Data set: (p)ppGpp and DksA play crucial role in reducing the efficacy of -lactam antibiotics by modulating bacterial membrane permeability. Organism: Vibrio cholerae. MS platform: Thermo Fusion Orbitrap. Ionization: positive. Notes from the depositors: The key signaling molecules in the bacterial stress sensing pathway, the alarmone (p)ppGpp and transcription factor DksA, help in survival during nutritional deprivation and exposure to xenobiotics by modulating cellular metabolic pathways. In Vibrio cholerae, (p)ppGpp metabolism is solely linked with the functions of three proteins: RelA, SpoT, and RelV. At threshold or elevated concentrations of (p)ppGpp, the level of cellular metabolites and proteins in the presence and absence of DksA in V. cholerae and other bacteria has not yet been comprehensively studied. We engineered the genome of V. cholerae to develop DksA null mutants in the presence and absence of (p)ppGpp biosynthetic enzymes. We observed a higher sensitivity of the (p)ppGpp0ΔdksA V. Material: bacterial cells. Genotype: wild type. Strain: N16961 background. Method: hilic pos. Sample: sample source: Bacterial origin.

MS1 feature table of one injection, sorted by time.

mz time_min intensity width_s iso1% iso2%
460.2767 3.11 2.5e4 7 - -
274.2742 3.11 2.4e4 9 - -
371.8373 3.11 2.3e4 7 - -
373.8347 3.11 2.3e4 7 - -
346.2225 3.11 2.2e4 9 - -
302.1491 3.11 2.1e4 7 - -
490.2648 3.11 2.1e4 168 - -
238.9929 3.11 1.6e4 14 - -
116.0165 3.11 1.5e4 138 - -
97.0398 3.11 1.1e4 18 - -
357.8608 3.11 1.0e4 7 - -
387.3218 3.11 1.0e4 16 - -
839.2891 3.11 7.6e3 12 - -
362.9740 3.11 6.1e3 25 - -
377.1456 3.14 9.7e4 23 24 -
244.2635 3.14 7.9e4 7 - -
291.2279 3.14 7.5e4 7 - -
484.2542 3.14 5.3e4 182 29 -
300.1919 3.14 5.1e4 9 - -
320.2948 3.14 4.4e4 7 - -
113.0477 3.14 4.3e4 16 - -
224.0909 3.14 4.1e4 14 - -
415.1015 3.14 2.4e4 25 - -
228.2322 3.14 1.9e4 239 - -
144.0656 3.14 1.6e4 7 - -
430.2436 3.14 1.3e4 149 - -
684.2029 3.14 1.1e4 182 58 -
218.1540 3.14 8.1e3 104 - -
86.0965 3.14 7.5e3 16 - -
153.0407 3.17 7.0e4 7 - -
214.2530 3.17 5.7e4 7 - -
361.1395 3.17 4.1e4 7 - -
596.2927 3.17 2.1e4 7 - -
261.0498 3.17 1.5e4 12 - -
334.1761 3.17 1.5e4 18 - -
328.8994 3.17 1.5e4 14 - -
394.1974 3.17 1.1e4 7 - -
337.3143 3.17 7.8e3 152 - -
207.1591 3.17 7.6e3 186 - -
120.0808 3.17 7.2e3 37 - -
134.0326 3.20 5.9e4 19 - -
342.2640 3.20 5.8e4 55 - -
102.1279 3.20 3.3e4 194 - -
187.9623 3.20 2.1e4 16 - -
446.2386 3.20 2.0e4 181 - -
94.9297 3.20 1.5e4 14 - -
339.1413 3.20 1.1e4 12 - -
176.8753 3.20 1.1e4 28 - -
284.2948 3.20 9.7e3 90 - -
245.0762 3.20 9.2e3 11 - -
773.8579 3.20 9.0e3 21 - -
171.9884 3.20 8.9e3 14 - -
300.2017 3.20 8.6e3 18 - -
255.2431 3.20 8.5e3 19 - -
194.8549 3.20 7.1e3 18 - -
283.2246 3.20 6.9e3 21 - -
728.4628 3.20 6.7e3 18 - -
192.1746 3.23 4.7e4 5 - -
363.7097 3.23 2.6e4 14 - -
293.2435 3.23 2.0e4 16 - -
215.8446 3.23 1.5e4 18 - -
273.8031 3.23 1.3e4 11 - -
259.1037 3.23 1.2e4 18 - -
815.7166 3.23 1.2e4 14 - -
511.5750 3.23 1.1e4 11 - -
821.7084 3.23 8.8e3 16 - -
842.6376 3.23 8.8e3 11 - -
843.5985 3.23 8.7e3 9 - -
436.2542 3.23 8.5e3 51 - -
777.8521 3.23 8.3e3 11 - -
354.2258 3.23 8.3e3 44 - -
381.2174 3.23 8.1e3 140 - -
824.6665 3.23 8.0e3 9 - -
200.2009 3.23 7.3e3 7 - -
887.4540 3.23 7.2e3 9 - -
801.7400 3.23 7.1e3 12 - -
197.8733 3.23 7.0e3 9 - -
139.9147 3.26 4.9e4 48 - -
287.7798 3.26 3.5e4 14 - -
213.8472 3.26 3.3e4 14 - -
361.7124 3.26 2.3e4 14 - -
477.3090 3.26 1.6e4 7 - -
421.6684 3.26 1.4e4 11 - -
324.7115 3.26 1.4e4 12 - -
497.5982 3.26 1.3e4 26 - -
562.4829 3.26 1.1e4 16 - -
439.6396 3.26 1.1e4 14 - -
291.7748 3.26 1.0e4 9 - -
882.4986 3.26 1.0e4 18 - -
302.2326 3.26 1.0e4 25 - -
558.4884 3.26 1.0e4 12 - -
349.7331 3.26 9.8e3 7 - -
836.6459 3.26 9.5e3 12 - -
845.5958 3.26 9.2e3 9 - -
266.7531 3.26 8.9e3 21 - -
419.6708 3.26 8.6e3 9 - -
435.6450 3.26 8.6e3 12 - -
878.5048 3.26 7.8e3 12 - -
864.5280 3.26 7.7e3 11 - -
868.5225 3.26 7.4e3 9 - -
841.6014 3.26 7.0e3 9 - -
262.1801 3.26 7.0e3 14 - -
803.7372 3.26 6.8e3 9 - -
857.5756 3.26 6.7e3 11 - -
153.1274 3.26 6.6e3 41 - -
847.5932 3.26 6.6e3 9 - -
820.6722 3.26 6.3e3 7 - -
901.4311 3.26 6.1e3 14 - -
410.6232 3.29 3.8e4 12 - -
394.6492 3.29 3.4e4 12 - -
412.6206 3.29 3.3e4 12 - -
396.6466 3.29 2.8e4 12 - -
408.6260 3.29 1.8e4 12 - -
542.5145 3.29 1.3e4 11 - -
859.5729 3.29 1.3e4 14 - -
304.7427 3.29 1.1e4 16 - -
380.6725 3.29 1.0e4 12 - -
822.6694 3.29 1.0e4 9 - -
546.5091 3.29 1.0e4 11 - -
292.2200 3.29 9.1e3 271 - -
235.1904 3.29 8.8e3 53 - -
880.5017 3.29 8.7e3 14 - -
302.7456 3.29 7.8e3 9 - -
618.4445 3.29 7.7e3 7 - -
866.5254 3.29 7.4e3 16 - -
124.9227 3.29 7.0e3 12 - -
800.7786 3.29 6.9e3 11 - -
107.0703 3.29 6.3e3 30 - -
380.1313 3.32 8.6e4 9 - -
74.0602 3.32 4.2e4 16 - -
423.6656 3.32 8.6e3 14 - -
611.1846 3.32 7.2e3 11 - -
189.0870 3.35 7.3e4 14 - -
211.0689 3.35 3.4e4 14 - -
242.1387 3.35 2.1e4 32 - -
260.1857 3.35 1.5e4 25 - -
151.1230 3.35 8.6e3 12 - -
452.3219 3.35 8.2e3 42 - -
220.1179 3.38 8.1e4 9 - -
369.3475 3.38 3.2e4 7 - -
200.1646 3.38 2.0e4 16 - -
660.7328 3.38 1.3e4 25 - -
172.0604 3.38 9.1e3 12 - -
413.2171 3.38 9.0e3 147 - -
365.0025 3.41 6.3e4 25 - -
662.7300 3.41 2.1e4 26 - -
664.7273 3.41 1.7e4 25 - -
130.0499 3.41 1.5e4 30 - -
325.1256 3.41 1.1e4 23 - -
359.9834 3.41 8.6e3 26 - -
118.0652 3.41 7.8e3 16 - -
306.2639 3.41 7.7e3 85 - -
476.8911 3.41 6.4e3 23 - -
722.9897 3.44 5.1e4 21 25 -
528.8416 3.44 4.2e4 25 - -
292.0732 3.44 4.0e4 25 - -
162.0760 3.44 3.0e4 11 - -
602.7742 3.44 2.1e4 25 - -
438.9352 3.44 1.9e4 25 - -
390.1619 3.44 1.1e4 25 - -
132.1020 3.44 1.0e4 122 - -
112.0758 3.44 9.4e3 197 - -
202.1455 3.46 6.2e4 10 - -
576.1285 3.46 5.9e4 21 - -
530.8389 3.46 5.6e4 25 - -
649.0570 3.46 4.7e4 21 25 -
445.9513 3.46 4.1e4 25 - -
310.0454 3.46 3.9e4 25 - -
323.0388 3.46 3.7e4 26 - -
680.4801 3.46 3.5e4 166 - -
707.0159 3.46 3.2e4 21 - -
202.2144 3.46 3.2e4 12 - -
175.0016 3.46 2.9e4 25 - -
271.0918 3.46 2.6e4 23 - -
709.0126 3.46 1.9e4 21 - -
284.0989 3.46 1.4e4 23 - -
158.0965 3.46 1.4e4 220 - -
646.7559 3.46 1.3e4 16 - -
754.6338 3.46 1.2e4 23 - -
557.8580 3.46 1.2e4 23 - -
187.1264 3.46 1.2e4 193 - -
498.8908 3.46 1.2e4 23 - -
800.9170 3.46 1.2e4 17 - -
404.9558 3.46 1.1e4 23 - -
368.2415 3.46 1.1e4 122 - -
304.0443 3.46 9.5e3 19 - -
828.5659 3.46 8.8e3 17 - -
314.2172 3.46 8.6e3 33 - -
534.8334 3.46 8.6e3 14 - -
315.1492 3.46 8.4e3 16 - -
447.9493 3.46 8.4e3 21 - -
617.1959 3.46 7.5e3 12 - -
572.8233 3.46 7.2e3 19 - -
264.2533 3.46 6.8e3 21 - -
478.8881 3.46 6.2e3 14 - -
202.9460 3.49 7.9e4 9 - -
201.4183 3.49 7.8e4 7 - -
202.2069 3.49 5.6e4 9 - -
407.9954 3.49 3.8e4 25 - -
202.3479 3.49 2.8e4 10 - -
296.2099 3.49 2.5e4 12 - -
202.0122 3.49 2.5e4 9 - -
597.1066 3.49 2.2e4 19 - -
322.0548 3.49 2.1e4 23 - -
203.0810 3.49 2.0e4 14 - -
343.3318 3.49 1.9e4 10 - -
586.8003 3.49 1.4e4 25 - -
814.5893 3.49 1.2e4 10 - -
384.9718 3.49 1.2e4 23 - -
874.8493 3.49 1.2e4 17 - -
758.2216 3.49 1.1e4 48 67 -
812.5921 3.49 1.1e4 21 - -
705.7228 3.49 1.0e4 19 - -
422.9277 3.49 9.2e3 17 - -
305.6197 3.49 9.2e3 10 - -
648.7530 3.49 8.8e3 19 - -
651.0368 3.49 8.7e3 19 - -
615.8166 3.49 8.7e3 16 - -
306.2428 3.49 8.3e3 142 - -
136.6206 3.49 8.0e3 17 - -
215.1641 3.49 7.4e3 14 - -
308.4783 3.49 7.1e3 10 - -
349.0285 3.49 6.9e3 14 - -
158.1539 3.52 8.8e4 12 14 -
138.0428 3.52 6.4e4 23 - -
724.9868 3.52 4.1e4 21 30 36
613.0805 3.52 4.0e4 21 26 -
270.0853 3.52 4.0e4 23 - -
514.8649 3.52 3.6e4 26 - -
512.8676 3.52 3.3e4 25 - -
366.9997 3.52 3.2e4 21 - -
454.9090 3.52 3.2e4 26 - -
532.8362 3.52 2.6e4 25 - -
798.9196 3.52 2.5e4 19 - -
577.1220 3.52 2.3e4 17 - -
680.7011 3.52 2.1e4 26 - -
402.9584 3.52 2.1e4 25 - -
346.9979 3.52 1.9e4 21 - -
392.0215 3.52 1.8e4 19 - -
440.9323 3.52 1.8e4 23 - -
494.8622 3.52 1.7e4 19 - -
682.6987 3.52 1.6e4 19 - -
429.9774 3.52 1.6e4 21 - -
564.3377 3.52 1.4e4 12 - -
608.7663 3.52 1.3e4 19 - -
282.2216 3.52 1.2e4 58 - -
818.3593 3.52 1.2e4 179 - -
445.1202 3.52 1.2e4 62 - -
298.2068 3.52 9.7e3 10 - -
366.0059 3.52 8.8e3 21 - -
276.2534 3.52 8.4e3 184 - -
736.6625 3.52 8.3e3 23 - -
635.0803 3.52 7.2e3 14 - -
458.9037 3.52 7.1e3 19 - -
305.0283 3.55 9.6e4 23 15 -
418.9323 3.55 9.0e4 26 15 65
202.2161 3.55 5.3e4 9 - -
604.7712 3.55 3.1e4 25 - -
329.0259 3.55 2.7e4 23 - -
678.7038 3.55 2.2e4 26 - -
266.0884 3.55 1.9e4 23 - -
516.8621 3.55 1.9e4 26 - -
492.8649 3.55 1.7e4 23 - -
555.8605 3.55 1.6e4 21 - -
872.8515 3.55 1.6e4 16 - -
676.7065 3.55 1.5e4 25 - -
215.1254 3.55 1.3e4 133 - -
124.0870 3.55 1.2e4 167 - -
170.0964 3.55 1.2e4 175 - -
782.9454 3.55 1.2e4 17 - -
631.7902 3.55 1.2e4 19 - -
110.0350 3.55 1.2e4 19 - -
666.7243 3.55 1.1e4 19 - -
752.6364 3.55 1.1e4 23 - -
870.8543 3.55 1.0e4 17 - -
293.1748 3.55 9.0e3 151 - -
496.8936 3.55 8.5e3 23 - -
85.0648 3.55 8.1e3 10 - -
282.2792 3.55 8.0e3 133 - -
756.6309 3.55 7.7e3 12 - -
175.0712 3.55 7.6e3 9 - -
314.1459 3.58 5.0e4 23 - -
651.0546 3.58 2.3e4 21 - -
606.7687 3.58 1.8e4 25 - -
137.0262 3.58 1.5e4 17 - -
224.0778 3.58 1.1e4 17 - -
306.9780 3.58 1.1e4 19 - -
856.8781 3.58 1.1e4 19 - -
203.2230 3.58 9.0e3 41 - -
948.7812 3.58 7.3e3 12 - -
308.0411 3.61 6.3e4 25 - -
285.0829 3.61 5.0e4 25 - -
559.1506 3.61 3.5e4 23 25 -
385.3425 3.61 3.4e4 11 - -
588.7975 3.61 2.3e4 25 - -
456.9063 3.61 2.3e4 26 - -
213.0271 3.61 1.9e4 12 - -
404.1425 3.61 1.8e4 23 - -
796.9223 3.61 1.8e4 19 - -
590.7948 3.61 1.4e4 28 - -
917.1375 3.61 1.0e4 16 - -
689.7488 3.61 7.8e3 11 - -
267.1721 3.61 6.5e3 39 - -
629.7934 3.61 6.4e3 25 - -
313.1254 3.64 1.6e4 21 - -
633.0830 3.64 1.4e4 19 - -
346.0031 3.64 1.0e4 23 - -
409.9936 3.64 6.4e3 19 - -
233.1496 3.67 2.1e4 12 - -
261.1962 3.67 1.0e4 12 - -
216.1594 3.67 9.0e3 21 - -
362.9740 3.67 6.2e3 21 - -
420.1375 3.70 2.6e4 9 - -
231.1703 3.70 9.4e3 9 - -
374.2286 3.70 9.3e3 25 - -
517.0371 3.70 8.5e3 9 - -
323.2987 3.70 6.2e3 14 - -
458.0934 3.73 3.6e4 11 - -
210.1098 3.73 1.7e4 21 - -
611.1850 3.76 8.1e3 69 - -
270.9382 3.76 7.4e3 14 - -
248.9563 3.79 3.2e4 16 - -
286.9122 3.79 1.8e4 14 - -
232.9823 3.79 1.1e4 14 - -
360.8448 3.79 9.5e3 12 - -
322.8887 3.79 8.0e3 11 - -
287.1112 3.79 7.3e3 11 - -
436.7748 3.79 7.0e3 9 - -
75.0554 3.79 6.6e3 32 - -
229.9666 3.79 6.3e3 12 - -
349.9078 3.79 6.0e3 12 - -
174.0386 3.82 7.4e4 20 - -
258.1700 3.82 7.0e4 12 13 -
681.4837 3.82 1.4e4 172 - -
530.5352 3.82 8.3e3 43 - -
248.0181 3.82 8.2e3 16 - -
153.0407 3.82 7.2e3 14 - -
434.7774 3.82 6.6e3 11 - -
227.9685 3.85 3.3e4 20 - -
183.0626 3.85 1.8e4 20 - -
168.0516 3.85 1.6e4 20 - -
411.8103 3.85 1.1e4 18 - -
236.1572 3.85 8.1e3 32 - -
337.8778 3.85 8.0e3 12 - -
556.2754 3.85 7.6e3 28 - -
153.0538 3.88 2.9e4 18 - -
268.1041 3.88 2.9e4 23 - -
306.0599 3.88 1.9e4 23 - -
155.0676 3.88 1.5e4 18 - -
861.5699 3.88 1.4e4 43 - -
303.1062 3.88 1.3e4 11 - -
397.8337 3.88 1.1e4 16 - -
211.9945 3.88 9.5e3 18 - -
878.5048 3.88 9.4e3 43 - -
415.8050 3.88 7.9e3 9 - -
561.6727 3.88 7.9e3 7 - -
219.0027 3.88 7.9e3 11 - -
184.0465 3.88 7.3e3 16 - -
286.8028 3.88 6.6e3 23 - -
156.0516 3.88 6.1e3 12 - -
210.0622 3.88 6.0e3 12 - -
357.2401 3.88 6.0e3 23 - -
367.2381 3.90 3.1e4 181 - -
191.0096 3.90 1.6e4 18 - -
341.0621 3.90 1.5e4 14 - -
413.8077 3.90 1.5e4 20 - -
882.4994 3.90 1.1e4 46 - -
446.2608 3.90 1.0e4 9 - -
154.0836 3.90 9.9e3 16 - -
283.2246 3.90 9.0e3 116 - -
395.8365 3.90 8.7e3 16 - -
409.2716 3.90 7.6e3 16 - -
182.0785 3.90 7.4e3 16 - -
314.7988 3.90 7.0e3 41 - -
181.0469 3.90 6.6e3 9 - -
248.1857 3.90 6.2e3 23 - -
188.8252 3.93 3.1e4 76 - -
859.5727 3.93 1.6e4 43 - -
324.7114 3.93 1.4e4 50 - -
269.0994 3.93 1.4e4 80 - -
843.5987 3.93 1.3e4 41 - -
906.3868 3.93 9.8e3 43 - -
922.3609 3.93 7.8e3 43 - -
107.0704 3.93 7.6e3 12 - -
701.4097 3.93 6.3e3 25 - -
200.1839 3.93 6.2e3 37 - -
844.6353 3.93 6.0e3 27 - -
305.2687 3.96 2.0e4 211 - -
347.7358 3.96 1.9e4 48 - -
796.7845 3.96 1.4e4 43 - -
184.0427 3.96 9.2e3 20 - -
862.5311 3.96 9.1e3 43 - -
908.3842 3.96 8.9e3 41 - -
884.4964 3.96 8.5e3 41 - -
224.7931 3.96 7.1e3 14 - -
389.0951 3.96 6.5e3 21 - -
231.1592 3.96 6.1e3 12 - -
322.2952 3.99 2.9e4 297 20 -
361.7124 3.99 2.5e4 66 - -
421.6683 3.99 1.6e4 48 - -
